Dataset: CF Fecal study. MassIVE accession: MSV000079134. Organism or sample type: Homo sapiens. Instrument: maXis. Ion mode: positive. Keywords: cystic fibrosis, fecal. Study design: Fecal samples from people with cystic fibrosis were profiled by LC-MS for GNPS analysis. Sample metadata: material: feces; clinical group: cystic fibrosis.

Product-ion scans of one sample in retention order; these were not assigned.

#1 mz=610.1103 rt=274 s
102.0670 271
124.0806 328
133.0859 924
146.0936 243
155.0993 353
168.1064 131
177.1125 999
190.1198 127
199.1246 521
221.1383 484
243.1512 305
265.1638 279
309.1900 134
353.2165 137

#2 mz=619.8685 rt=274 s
102.0670 320
124.0806 274
133.0859 960
144.0763 150
146.0931 209
155.0998 303
168.1065 231
177.1118 999
188.1019 141
199.1246 347
221.1386 525
243.1511 351
265.1648 265
309.1906 138

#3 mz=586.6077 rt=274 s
102.0665 290
124.0805 218
133.0860 658
146.0937 265
155.0984 354
168.1073 183
175.0972 124
177.1117 999
199.1255 406
221.0905 118
221.1387 634
232.1294 119
243.1521 232
265.1631 290

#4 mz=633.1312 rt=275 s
102.0677 279
124.0804 309
133.0858 999
144.0772 87
146.0938 217
155.0990 297
168.1068 117
177.1121 906
190.1206 137
199.1252 381
221.1381 754
243.1511 276
265.1645 425
309.1923 131

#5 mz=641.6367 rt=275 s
102.0674 267
124.0803 402
133.0861 999
144.0767 163
146.0936 205
155.0986 246
168.1073 189
177.1122 861
190.1213 139
199.1258 445
221.1382 738
243.1508 365
265.1645 281
309.1898 164

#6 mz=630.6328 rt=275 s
102.0668 231
124.0803 410
131.0681 124
133.0861 999
144.0774 154
146.0928 231
155.0993 322
168.1060 191
177.1121 858
190.1198 151
199.1245 450
221.1387 690
243.1512 375
265.1649 440

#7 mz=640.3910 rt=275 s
102.0674 309
124.0801 421
133.0860 999
146.0929 198
155.0992 249
166.0891 115
168.1060 169
177.1121 983
190.1195 110
199.1239 395
210.1148 106
221.1380 478
243.1511 296
265.1652 321

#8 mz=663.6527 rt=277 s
102.0681 316
124.0806 359
133.0860 971
146.0940 249
155.0990 241
177.1122 999
188.1044 132
190.1195 129
199.1253 390
221.1382 606
243.1518 430
265.1640 464
287.1773 127
309.1903 191

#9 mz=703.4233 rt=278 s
102.0676 274
124.0810 224
133.0860 999
144.0767 172
146.0943 210
155.0991 166
166.0907 98
168.1066 149
177.1121 731
199.1250 205
221.1384 414
243.1514 238
265.1642 276
309.1921 111

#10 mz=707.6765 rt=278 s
102.0677 304
124.0805 341
133.0859 999
144.0766 154
146.0936 201
155.0993 111
177.1127 673
199.1255 190
221.1382 562
243.1520 257
265.1652 335
287.1768 136
309.1908 169
353.2149 113

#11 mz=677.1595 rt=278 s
102.0667 358
124.0792 382
133.0861 991
146.0927 271
155.0989 449
168.1047 195
175.0984 204
177.1118 999
190.1199 267
199.1249 500
221.1387 711
243.1520 435
265.1641 335
309.1915 253

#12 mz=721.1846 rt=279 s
102.0676 388
124.0801 515
133.0864 997
146.0932 241
155.0970 263
168.1075 130
177.1124 999
199.1240 215
221.1380 527
243.1508 314
265.1643 449
309.1898 289
353.2141 137
397.2453 150

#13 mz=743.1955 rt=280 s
102.0676 272
124.0805 244
133.0857 999
144.0763 127
146.0930 234
155.0989 164
166.0899 132
177.1122 564
199.1259 276
221.1391 483
243.1509 237
265.1637 289
287.1770 130
309.1925 170

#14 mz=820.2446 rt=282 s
102.0673 370
124.0806 357
131.0701 139
133.0857 999
144.0777 192
146.0935 325
155.0999 143
166.0925 133
177.1122 768
199.1252 118
221.1376 514
243.1534 202
265.1660 318
309.1902 158

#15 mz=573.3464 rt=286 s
102.0672 258
124.0804 245
133.0861 669
146.0938 338
155.0992 261
168.1065 224
177.1126 999
188.1017 71
190.1202 120
199.1260 274
221.1383 370
232.1286 71
243.1503 213
265.1638 172

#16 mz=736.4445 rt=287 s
102.0666 277
117.0894 261
124.0815 272
133.0853 999
144.0766 245
146.0914 419
155.0992 165
168.1074 160
175.0957 190
177.1122 801
199.1247 214
221.1382 403
265.1608 334
309.1929 259

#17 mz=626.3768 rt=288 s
102.0673 456
124.0802 341
133.0856 999
146.0927 439
155.0976 264
168.1065 215
177.1117 852
188.1022 281
190.1194 209
199.1251 317
221.1380 767
243.1534 357
265.1652 229
623.0304 221

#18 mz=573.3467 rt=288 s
102.0669 254
124.0802 403
133.0861 835
144.0781 119
146.0934 498
155.0993 421
166.0892 120
168.1056 235
177.1123 999
199.1259 306
210.1148 164
221.1380 545
243.1506 133
265.1642 153

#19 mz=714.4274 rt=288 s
102.0669 374
124.0805 361
133.0857 999
144.0770 216
146.0937 166
155.0973 136
177.1119 715
188.1018 213
199.1250 149
221.1369 430
243.1523 138
265.1661 277
309.1883 151
353.2137 148

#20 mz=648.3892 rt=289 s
102.0677 273
124.0804 437
133.0854 835
146.0937 237
155.0972 296
168.1066 301
177.1113 999
188.1016 145
190.1187 167
199.1244 374
221.1387 563
254.1442 127
265.1661 210
287.1732 148

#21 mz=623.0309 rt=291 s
102.0681 235
124.0791 199
133.0857 564
146.0917 251
168.1063 283
177.1119 614
199.1236 392
221.1381 708
243.1513 219
393.9665 334
413.9707 180
477.9849 265
540.0056 774
623.0308 999

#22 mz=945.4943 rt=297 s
429.2604 999
430.2634 250
517.2421 60
518.2449 52
539.2242 364
540.2253 136
945.4942 155

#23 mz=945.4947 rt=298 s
129.1011 53
407.2720 52
408.2838 129
427.2430 55
429.2607 999
430.2627 279
518.2408 112
539.2208 373
540.2274 73
541.2111 51
945.4878 184

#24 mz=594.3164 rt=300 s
165.0556 100
166.0620 99
180.1011 288
181.1048 103
182.0815 138
222.1844 238
301.1542 999
302.1577 309
303.1672 226
304.1749 136
345.1465 330
413.2424 398
592.3221 117
594.3196 192

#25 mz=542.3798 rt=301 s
121.0641 849
122.0690 84
123.0757 56
135.0780 64
146.0925 63
150.0918 341
151.0966 120
152.1045 439
153.1060 98
251.1779 57
349.1492 71
504.3097 69
540.3654 317
542.3799 999

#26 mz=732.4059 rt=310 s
136.0735 83
146.0609 134
222.1853 95
223.1952 83
257.1307 76
285.1299 143
320.1652 76
321.1560 152
355.2625 85
424.1912 102
438.2095 112
466.2032 147
687.4026 91
732.4054 999

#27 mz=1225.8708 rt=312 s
355.2635 535
356.2659 157
373.2737 999
374.2758 302
375.2798 44
391.2827 55
817.5806 521
818.5854 317
819.5872 86

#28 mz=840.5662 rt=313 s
355.2630 51
356.2617 47
375.2825 44
428.3376 55
429.2715 50
431.2766 999
432.2756 197
840.5621 76

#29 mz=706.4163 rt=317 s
129.1035 82
146.0593 308
182.0797 77
224.2000 132
225.2026 55
228.1004 86
245.1271 84
246.1334 62
273.1245 86
290.1494 123
310.1773 195
336.1547 100
455.2246 74
706.4166 999

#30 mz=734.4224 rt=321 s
115.0851 44
146.0589 123
163.0877 51
224.2004 150
285.1380 38
299.1377 38
305.1118 69
321.1642 80
439.2129 41
441.2189 46
466.2094 124
467.2111 44
483.2395 51
734.4228 999

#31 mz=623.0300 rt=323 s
247.9330 186
274.9373 176
311.3067 204
331.9507 298
393.9688 380
413.9697 357
415.9684 287
455.9887 255
475.9915 503
477.9856 345
540.0047 923
558.0190 211
621.4144 361
623.0306 999

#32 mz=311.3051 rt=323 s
107.0820 76
135.1185 57
211.1323 72
294.2769 162
295.2789 47
311.3050 999

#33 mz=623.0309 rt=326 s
245.9363 215
311.9511 272
331.9532 341
351.9577 227
393.9684 277
413.9753 344
415.9720 249
455.9841 290
475.9955 204
477.9887 469
540.0031 949
541.0044 325
558.0168 245
623.0270 999

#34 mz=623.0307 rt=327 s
221.1349 140
289.9398 176
290.9282 178
309.9489 134
329.9614 146
333.9466 144
351.9598 152
393.9667 312
455.9860 167
475.9954 161
477.9861 350
540.0048 539
558.0104 269
623.0295 999

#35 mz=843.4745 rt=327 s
378.2572 53
391.2826 89
419.1909 82
422.1988 75
435.1858 55
452.3470 78
453.1879 999
454.1906 179
455.1995 74
809.4541 64
825.4494 84
843.4704 117

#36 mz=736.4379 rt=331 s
146.0608 90
227.2222 107
279.1330 112
285.1364 84
299.1455 79
305.1131 74
321.1513 76
421.1846 107
438.2150 106
449.1847 138
466.2069 115
483.2366 81
494.1873 80
736.4366 999

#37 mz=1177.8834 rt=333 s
243.2104 44
339.2691 69
357.2784 999
358.2817 225
359.2847 52
375.2891 278
376.2925 65
749.5693 135
750.5715 99
785.5868 61
786.5895 58

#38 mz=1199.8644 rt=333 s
413.2685 59
415.2814 999
416.2841 353
417.2866 45
805.5575 171
806.5563 92
807.5676 236
808.5746 99

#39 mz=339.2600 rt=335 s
159.1154 419
173.1362 347
211.1489 451
217.1579 225
321.2585 999
337.2358 812

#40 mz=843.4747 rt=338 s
309.2547 200
355.2615 187
373.2787 158
391.2823 360
392.2876 119
413.2646 101
435.1893 170
450.3056 115
451.3221 93
453.2032 999
454.2060 311
455.2013 398
456.2083 113
843.4759 548

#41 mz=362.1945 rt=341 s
110.0586 83
162.0017 91
175.0365 69
210.0305 66
229.1020 148
231.1003 80
297.1610 102
310.1569 168
311.1667 92
312.1537 136
322.1593 148
342.1835 81
360.1964 999
362.1955 802

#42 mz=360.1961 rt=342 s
172.9914 104
190.1294 56
197.0225 64
231.0971 95
248.2459 54
297.1679 67
310.1590 96
312.1649 60
315.1551 97
323.1529 81
324.1667 61
342.1894 65
343.1679 54
360.1954 999

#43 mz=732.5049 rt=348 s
264.2706 48
282.2771 145
283.2787 40
300.2887 165
301.2947 44
313.3197 44
318.3002 999
319.3036 219
320.3076 82
340.2781 57
437.1934 78

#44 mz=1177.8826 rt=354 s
339.2681 73
357.2818 999
358.2831 585
359.2850 60
375.2905 160
393.3000 43
785.5947 577
786.5970 442
787.5986 96

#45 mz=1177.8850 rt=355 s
339.2681 83
357.2816 999
358.2832 587
359.2846 64
375.2892 179
376.2924 40
393.2990 45
785.5945 609
786.5961 424
787.5988 109

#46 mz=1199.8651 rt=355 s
357.2780 94
415.2815 999
416.2847 239
417.2888 53
433.2923 111
807.5715 285
808.5750 148
809.5803 42

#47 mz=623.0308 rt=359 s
331.9518 243
357.2769 999
358.2816 322
393.9667 393
413.9765 364
415.9731 238
419.1870 240
421.1863 203
455.9857 257
475.9930 266
477.9843 743
540.0051 717
558.0163 285
623.0296 835

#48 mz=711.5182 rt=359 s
147.1134 83
163.1460 77
175.1468 70
215.1813 101
221.1564 94
275.2006 63
301.2189 103
318.3007 107
319.2329 93
357.2788 999
358.2811 357
359.2895 75
375.2881 217
376.2848 109

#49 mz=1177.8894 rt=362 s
195.1386 96
215.1791 105
339.2701 659
340.2719 173
357.2816 999
357.9133 247
358.2856 866
359.2861 307
375.2911 825
376.2928 242
785.5940 987
786.5982 901
787.6008 721
788.6011 109

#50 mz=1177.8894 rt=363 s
195.1380 82
215.1797 73
339.2698 542
340.2723 160
357.2816 999
357.9113 97
358.2853 857
359.2859 243
375.2914 683
376.2935 141
785.5939 961
786.5981 892
787.6011 565
788.6019 75

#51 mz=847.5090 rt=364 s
357.2787 165
417.1695 100
419.1923 304
421.1903 210
422.1927 175
437.2079 292
438.2099 121
439.2081 130
452.2798 127
455.2211 999
456.2232 435
457.2180 549
473.2286 170
847.5070 392

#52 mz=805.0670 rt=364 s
357.2788 160
413.2633 43
415.2822 999
416.2859 143
433.2923 75

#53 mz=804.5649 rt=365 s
408.3117 48
413.2667 999
414.2699 210
415.2801 130

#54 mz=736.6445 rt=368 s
252.2675 63
265.2511 45
282.2792 999
283.2832 240
300.2902 876
301.2932 209

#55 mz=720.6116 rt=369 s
135.1153 46
252.2662 77
264.2666 52
282.2786 999
283.2818 287
300.2899 757
301.2949 150

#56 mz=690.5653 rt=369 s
123.1156 43
211.2030 76
252.2709 210
264.2675 124
265.2536 46
282.2791 964
283.2809 299
284.2870 55
300.2897 999
301.2929 243
552.5295 43

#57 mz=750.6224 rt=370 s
252.2675 84
264.2701 66
282.2787 999
283.2822 192
300.2892 584
301.2925 161

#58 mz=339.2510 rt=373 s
337.2685 75
339.2505 999

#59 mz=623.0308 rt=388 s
274.9329 184
331.9530 471
351.9584 193
391.9659 247
393.9704 311
413.9741 295
415.9748 383
455.9850 410
475.9958 348
477.9896 522
540.0039 778
541.0084 261
558.0159 424
623.0294 999

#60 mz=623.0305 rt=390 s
247.9347 188
269.9368 179
291.9371 193
331.9511 277
351.9597 150
393.9717 582
413.9788 639
455.9859 220
457.9889 195
475.9934 228
477.9916 554
540.0081 730
558.0187 298
623.0300 999
